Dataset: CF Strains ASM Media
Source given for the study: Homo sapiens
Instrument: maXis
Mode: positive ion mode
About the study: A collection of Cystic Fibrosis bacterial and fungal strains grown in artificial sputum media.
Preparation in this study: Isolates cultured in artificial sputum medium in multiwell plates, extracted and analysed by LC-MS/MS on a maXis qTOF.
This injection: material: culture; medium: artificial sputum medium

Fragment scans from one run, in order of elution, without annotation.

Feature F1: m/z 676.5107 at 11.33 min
88.047: 16
136.963: 17
138.908: 16
149.095: 17
191.143: 17
204.090: 21
226.950: 17
277.168: 26
281.103: 18
281.190: 21
354.251: 16
370.322: 17
372.272: 22
408.277: 17
434.326: 17
473.405: 17
482.387: 18
495.262: 16
531.278: 19
547.398: 17
561.358: 17
562.343: 16
562.405: 19
594.405: 22
595.505: 38
609.523: 16
616.499: 21
617.475: 32
631.393: 19
633.499: 23
639.265: 21
658.577: 17
673.330: 16
673.463: 17
674.499: 34
676.511: 100

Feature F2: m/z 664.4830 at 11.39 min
87.049: 4
113.056: 3
197.081: 5
207.065: 5
210.083: 3
225.077: 26
226.079: 4
227.092: 11
228.103: 4
243.088: 7
264.270: 5
283.264: 3
297.197: 3
377.201: 5
489.321: 5
490.325: 5
491.331: 6
492.335: 7
547.369: 3
549.341: 7
550.341: 7
551.363: 5
552.364: 4
601.445: 14
602.441: 15
603.460: 7
604.458: 9
604.552: 3
661.467: 100
662.467: 62
662.609: 3
664.482: 15

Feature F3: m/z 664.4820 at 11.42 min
161.058: 4
190.086: 4
191.061: 4
197.078: 11
207.066: 12
208.065: 6
225.076: 46
226.079: 6
227.090: 17
228.093: 5
243.085: 8
251.181: 5
264.269: 7
297.206: 8
320.178: 4
325.106: 4
379.212: 4
489.314: 24
490.320: 6
491.329: 4
540.573: 4
548.394: 6
549.342: 10
550.344: 5
551.358: 9
601.444: 11
602.442: 12
603.456: 11
604.450: 4
660.509: 12
660.634: 4
661.465: 100
661.603: 5
662.468: 64
662.571: 4
664.481: 28

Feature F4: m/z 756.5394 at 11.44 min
97.099: 10
104.108: 11
125.131: 11
129.055: 13
158.961: 11
174.121: 10
184.074: 28
215.144: 11
224.099: 10
233.209: 10
243.083: 11
247.151: 10
256.131: 11
259.140: 10
264.124: 17
302.762: 11
304.154: 11
320.148: 15
322.163: 15
325.238: 13
396.950: 13
417.133: 10
539.427: 10
570.457: 10
570.530: 18
571.540: 10
573.475: 11
574.500: 11
575.939: 11
603.399: 11
621.026: 11
696.516: 24
698.464: 10
753.577: 20
754.569: 32
756.539: 100

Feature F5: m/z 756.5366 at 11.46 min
87.045: 8
118.089: 8
124.088: 7
147.983: 7
184.072: 25
195.004: 7
235.165: 7
251.154: 8
256.131: 9
265.108: 8
274.141: 9
287.195: 10
308.049: 7
320.146: 19
321.155: 15
335.219: 7
336.140: 7
349.258: 7
396.063: 7
477.327: 7
540.448: 8
559.368: 7
584.390: 8
586.430: 7
586.560: 8
591.393: 8
601.525: 7
641.447: 9
645.415: 8
646.431: 8
696.498: 10
698.527: 10
718.404: 9
739.502: 9
753.567: 12
756.534: 100

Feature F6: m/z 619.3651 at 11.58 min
125.093: 17
157.122: 17
203.131: 16
220.170: 18
250.978: 15
264.271: 53
265.268: 17
271.004: 15
309.995: 16
350.709: 26
362.310: 14
367.340: 17
371.996: 17
385.219: 17
413.984: 16
416.962: 20
417.230: 17
446.296: 14
456.050: 14
461.389: 14
473.742: 16
475.197: 16
477.995: 44
509.104: 20
519.340: 16
539.990: 34
541.007: 17
551.558: 18
573.385: 17
604.604: 23
605.583: 18
616.640: 18
617.419: 18
617.436: 25
617.558: 17
619.364: 100

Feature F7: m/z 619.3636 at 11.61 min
139.091: 26
175.056: 29
204.980: 26
237.240: 22
242.120: 22
252.271: 19
264.268: 79
265.272: 19
282.312: 20
288.938: 29
310.328: 21
329.959: 27
330.942: 20
333.238: 21
336.257: 20
395.961: 22
415.973: 35
455.992: 30
475.990: 20
478.050: 22
487.358: 21
494.010: 40
518.005: 20
527.350: 20
539.899: 26
540.005: 39
540.069: 29
542.479: 24
558.018: 32
562.358: 21
563.429: 27
567.380: 20
579.418: 22
602.026: 24
616.581: 21
619.366: 100

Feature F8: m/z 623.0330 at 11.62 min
125.995: 19
163.114: 18
169.960: 18
252.266: 36
264.268: 43
265.132: 20
265.274: 60
274.936: 23
282.284: 19
288.939: 18
308.943: 21
310.020: 21
311.965: 20
316.935: 19
323.102: 26
340.355: 23
352.696: 21
352.953: 22
354.921: 24
413.984: 22
419.499: 22
439.020: 22
449.878: 20
477.991: 48
478.986: 22
485.106: 18
512.248: 21
538.006: 18
540.007: 100
540.087: 18
558.017: 18
574.605: 19
587.605: 24
602.040: 26
620.365: 19
623.035: 92

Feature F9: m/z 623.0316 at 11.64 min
135.115: 44
212.215: 33
264.270: 98
265.268: 92
265.941: 47
267.195: 41
269.935: 28
290.929: 49
292.913: 35
298.172: 55
331.952: 28
334.771: 43
351.961: 44
352.953: 38
393.971: 79
395.964: 28
413.975: 67
415.968: 51
455.193: 31
456.207: 33
465.300: 37
476.000: 37
476.997: 29
477.992: 56
478.996: 47
501.752: 32
503.410: 31
511.254: 38
512.275: 37
537.956: 37
540.009: 100
574.371: 43
619.358: 34
620.351: 35
620.452: 46
623.035: 78

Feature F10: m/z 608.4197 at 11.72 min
107.018: 4
121.069: 10
134.094: 12
236.242: 8
252.274: 8
283.293: 10
300.317: 8
307.309: 10
345.261: 10
353.267: 7
361.217: 6
383.135: 8
436.864: 9
494.357: 6
548.756: 14
561.561: 7
590.566: 6
591.369: 8
592.573: 6
605.377: 8
606.426: 10
606.466: 7
608.417: 100

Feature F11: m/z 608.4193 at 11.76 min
88.047: 4
172.079: 2
181.179: 4
226.249: 2
240.173: 4
242.280: 3
265.259: 3
266.997: 4
268.294: 2
282.274: 2
290.177: 2
297.260: 3
308.300: 3
310.331: 3
311.316: 2
312.292: 3
362.988: 3
410.711: 4
459.265: 3
466.188: 2
473.396: 2
487.671: 2
498.263: 3
506.358: 2
518.105: 2
554.228: 3
555.712: 3
558.311: 2
563.556: 2
569.475: 2
575.077: 2
589.548: 2
601.423: 2
605.603: 2
606.602: 2
608.421: 100

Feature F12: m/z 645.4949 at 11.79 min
177.086: 12
178.085: 7
193.121: 9
204.139: 6
205.111: 5
209.156: 7
252.268: 7
264.270: 21
268.298: 7
280.264: 6
282.279: 6
337.237: 15
338.232: 5
345.354: 6
369.336: 5
409.282: 7
415.251: 6
465.875: 7
475.319: 5
497.383: 10
531.378: 5
533.291: 9
568.427: 6
572.986: 6
574.491: 8
576.495: 6
587.448: 6
603.502: 7
608.420: 100
608.486: 20
609.419: 15
612.555: 5
624.986: 7
626.413: 5
628.654: 5
643.645: 5

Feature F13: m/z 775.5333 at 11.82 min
117.054: 14
139.107: 13
144.084: 11
177.114: 12
184.072: 13
190.138: 16
213.061: 11
221.074: 12
222.092: 14
262.111: 11
265.075: 20
267.081: 15
279.233: 16
283.080: 22
305.122: 13
319.219: 13
341.163: 19
418.986: 12
423.269: 12
463.937: 13
465.394: 15
474.266: 25
491.290: 11
504.428: 16
559.392: 13
579.542: 13
663.402: 12
663.483: 11
664.392: 13
715.424: 13
715.573: 12
721.482: 14
756.742: 12
772.648: 17
773.540: 12
775.529: 100

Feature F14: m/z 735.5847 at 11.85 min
183.997: 7
184.072: 27
190.939: 8
195.104: 10
213.078: 7
234.139: 8
239.160: 7
273.105: 8
279.135: 10
283.096: 12
363.200: 8
363.260: 10
382.147: 9
386.000: 7
391.258: 100
391.306: 8
392.258: 32
393.265: 9
395.209: 9
409.271: 24
521.396: 36
522.401: 24
539.407: 10
575.437: 7
585.462: 8
623.458: 14
624.474: 9
650.414: 8
651.523: 11
652.522: 13
665.204: 8
677.473: 17
678.482: 10
717.664: 7
733.516: 12
735.584: 23

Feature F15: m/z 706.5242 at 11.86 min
123.094: 11
167.142: 9
197.078: 8
216.133: 9
255.299: 11
264.130: 9
278.128: 9
289.145: 9
291.211: 11
306.143: 10
316.143: 8
325.328: 8
343.023: 9
344.185: 8
362.202: 17
363.196: 10
392.191: 8
400.260: 8
436.265: 8
448.348: 8
468.939: 8
474.318: 12
475.312: 9
539.358: 11
550.403: 9
576.501: 9
587.448: 9
594.396: 31
595.403: 13
596.414: 8
605.466: 8
648.424: 10
669.445: 8
703.515: 8
704.517: 8
706.525: 100

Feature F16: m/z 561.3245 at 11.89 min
113.063: 11
203.134: 12
225.100: 11
238.156: 8
273.181: 10
278.198: 8
282.281: 11
293.171: 12
310.303: 12
313.305: 10
317.166: 12
328.851: 9
331.245: 14
347.181: 10
377.001: 8
408.189: 18
423.454: 7
457.014: 9
472.259: 14
473.876: 7
509.095: 11
513.342: 12
515.323: 20
515.475: 9
517.309: 12
546.338: 6
546.514: 10
557.846: 20
558.480: 10
559.336: 8
559.382: 82
559.514: 45
561.321: 100

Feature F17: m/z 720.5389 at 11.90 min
178.091: 13
182.162: 10
203.126: 19
229.147: 11
234.151: 11
255.152: 10
260.127: 11
262.154: 11
268.125: 11
278.144: 11
279.084: 12
280.162: 16
315.190: 11
316.087: 12
327.289: 10
422.199: 10
424.268: 12
437.210: 11
452.300: 49
453.302: 14
475.296: 10
494.322: 15
495.242: 10
498.294: 10
510.320: 10
548.390: 11
551.321: 11
564.427: 21
564.529: 11
565.435: 10
566.430: 11
577.506: 15
608.419: 54
609.421: 22
609.837: 12
720.537: 100

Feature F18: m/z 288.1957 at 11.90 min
60.020: 15
130.066: 11
131.045: 10
137.091: 12
146.059: 20
147.068: 24
148.072: 9
150.908: 7
154.068: 16
158.066: 10
159.064: 13
171.014: 12
172.076: 9
174.050: 20
175.063: 93
176.070: 22
183.073: 8
184.072: 14
185.857: 8
186.053: 100
187.056: 31
188.070: 23
189.074: 19
199.115: 7
200.070: 13
201.080: 10
214.087: 20
215.144: 9
237.001: 6
286.176: 9
286.222: 15
288.199: 60

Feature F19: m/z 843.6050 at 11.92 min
87.045: 4
99.081: 4
203.126: 7
219.157: 4
229.144: 3
233.173: 3
260.164: 8
261.163: 4
262.195: 3
304.150: 4
306.151: 5
325.758: 4
336.126: 3
349.121: 3
363.931: 5
414.292: 3
437.243: 4
481.802: 4
495.317: 4
538.352: 4
567.418: 3
576.493: 4
588.410: 3
594.375: 5
761.600: 7
782.577: 4
783.595: 10
784.609: 3
784.999: 5
798.092: 3
816.612: 3
828.997: 3
839.570: 5
840.660: 4
841.539: 4
843.605: 100

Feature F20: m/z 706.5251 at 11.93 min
186.090: 8
209.080: 9
209.200: 8
233.185: 11
237.932: 9
242.120: 10
249.259: 9
261.173: 9
261.272: 9
265.139: 9
306.136: 10
353.133: 9
362.196: 13
362.253: 9
379.239: 9
382.194: 10
390.202: 9
418.252: 11
436.268: 22
446.327: 11
453.943: 10
482.275: 14
492.332: 11
502.314: 12
538.329: 12
548.396: 9
576.520: 9
579.986: 9
594.399: 14
595.397: 14
605.447: 10
670.435: 9
703.438: 9
703.650: 10
704.600: 10
706.521: 100

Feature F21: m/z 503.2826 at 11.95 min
183.065: 9
194.998: 10
225.138: 11
242.287: 10
276.232: 10
295.152: 7
325.252: 13
339.084: 10
341.196: 10
350.664: 7
399.244: 16
400.232: 13
437.226: 9
457.284: 16
457.328: 9
458.283: 10
459.295: 9
473.136: 14
486.429: 8
501.285: 13
501.334: 6
501.369: 11
501.485: 9
503.280: 100

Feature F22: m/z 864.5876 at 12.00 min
155.106: 29
209.080: 67
257.068: 29
265.113: 29
268.125: 29
293.106: 54
309.167: 30
311.108: 67
334.172: 31
335.183: 37
335.208: 31
353.126: 36
361.157: 33
362.158: 47
364.322: 37
367.182: 33
373.078: 29
378.156: 61
380.166: 64
381.182: 32
383.159: 34
392.243: 31
402.183: 34
422.256: 39
436.225: 40
546.357: 33
607.430: 35
614.599: 32
680.691: 33
688.482: 31
743.524: 28
786.047: 40
803.544: 40
861.580: 56
862.578: 62
864.593: 100

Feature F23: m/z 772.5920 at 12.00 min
117.095: 17
175.143: 17
184.067: 17
191.080: 17
193.085: 16
195.002: 18
221.077: 31
222.083: 16
235.059: 19
237.114: 16
246.080: 18
249.077: 21
250.088: 18
257.103: 16
262.086: 16
267.086: 100
277.145: 19
278.213: 16
279.117: 19
283.083: 26
285.096: 70
286.099: 30
288.193: 16
341.161: 78
395.202: 16
417.113: 15
432.915: 15
437.218: 21
477.267: 15
522.340: 16
546.487: 17
663.412: 25
665.434: 16
769.542: 16
769.618: 26
770.544: 24

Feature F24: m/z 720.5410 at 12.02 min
145.083: 4
186.136: 4
232.133: 4
234.153: 4
260.124: 8
278.141: 5
283.173: 4
322.166: 4
324.140: 8
346.269: 5
372.260: 8
390.053: 4
390.260: 13
391.261: 5
392.277: 6
436.273: 7
437.268: 6
438.791: 4
452.300: 5
454.284: 4
458.286: 4
461.201: 4
496.287: 18
497.295: 7
518.396: 5
548.389: 4
549.394: 10
550.397: 4
550.427: 4
607.391: 6
607.435: 4
608.416: 47
609.419: 20
660.525: 5
718.529: 8
720.538: 100

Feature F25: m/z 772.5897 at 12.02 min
86.015: 20
108.084: 25
117.093: 22
172.222: 28
175.133: 21
194.999: 22
219.063: 24
221.081: 47
232.290: 24
234.279: 20
265.071: 27
267.088: 100
268.116: 20
283.085: 48
285.095: 93
320.171: 20
339.817: 22
341.160: 21
349.199: 22
395.206: 24
398.266: 25
437.746: 22
453.278: 24
516.306: 24
553.358: 24
575.382: 28
579.591: 22
603.385: 32
631.583: 26
644.533: 22
663.416: 31
669.498: 21
715.516: 48
716.531: 23
768.248: 22
770.672: 25

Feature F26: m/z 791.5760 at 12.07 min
95.089: 15
109.101: 18
117.090: 16
125.000: 15
157.115: 16
184.069: 30
185.074: 15
190.901: 21
202.090: 18
228.149: 15
243.136: 17
253.114: 14
331.184: 16
368.206: 19
383.213: 16
394.188: 16
408.735: 16
425.292: 14
440.244: 16
537.351: 15
575.500: 18
581.333: 18
611.458: 19
618.423: 15
618.467: 18
650.282: 14
652.977: 15
679.461: 26
690.636: 18
720.489: 15
728.531: 15
746.664: 15
788.614: 19
789.548: 73
789.618: 17
791.571: 100

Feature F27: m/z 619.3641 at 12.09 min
116.073: 31
161.076: 32
168.004: 30
191.115: 25
249.127: 37
259.162: 27
269.262: 23
279.216: 26
282.164: 25
328.988: 40
341.192: 28
347.200: 23
351.961: 23
357.148: 27
373.957: 25
378.445: 23
408.711: 26
451.126: 34
455.999: 25
456.874: 23
477.978: 41
503.294: 23
507.249: 39
514.212: 22
540.004: 93
551.372: 24
558.024: 28
573.350: 42
574.355: 24
574.719: 30
600.458: 31
616.495: 35
616.591: 60
617.384: 25
617.474: 38
619.369: 100

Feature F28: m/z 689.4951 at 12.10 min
84.081: 13
87.041: 11
88.045: 11
183.221: 11
226.956: 13
239.240: 9
241.057: 10
251.161: 10
264.279: 13
280.244: 11
308.146: 10
311.288: 10
325.005: 9
347.200: 16
380.362: 10
434.292: 10
438.295: 15
448.272: 11
463.325: 12
465.240: 10
494.255: 14
499.302: 10
506.336: 15
560.987: 11
576.493: 18
577.360: 22
578.406: 10
591.529: 10
591.577: 9
619.501: 14
622.364: 10
647.457: 9
685.615: 11
686.435: 13
687.553: 10
689.493: 100

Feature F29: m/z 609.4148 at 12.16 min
89.046: 14
143.019: 10
171.102: 14
190.972: 10
201.023: 11
214.113: 15
231.140: 12
251.249: 10
269.262: 11
276.949: 9
283.277: 9
319.233: 10
325.303: 13
336.275: 9
340.366: 9
351.007: 8
355.246: 8
388.739: 13
413.426: 10
449.342: 9
457.031: 9
476.263: 9
490.453: 9
497.264: 11
519.368: 9
530.471: 12
531.227: 10
539.436: 9
555.538: 12
561.420: 9
571.017: 9
588.361: 9
606.410: 14
606.591: 10
607.328: 17
609.417: 100

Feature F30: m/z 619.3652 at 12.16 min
90.975: 14
118.097: 21
125.989: 14
127.113: 16
150.065: 19
162.132: 13
184.893: 14
199.094: 18
250.909: 13
257.249: 17
264.268: 14
281.180: 14
282.270: 13
291.934: 16
351.946: 15
362.208: 14
367.043: 16
373.959: 18
383.298: 17
391.676: 16
393.970: 15
453.671: 14
477.999: 19
490.302: 17
540.009: 55
557.484: 15
558.030: 14
559.523: 16
561.589: 16
573.387: 19
583.463: 18
616.579: 16
617.414: 34
617.463: 35
617.561: 17
619.367: 100
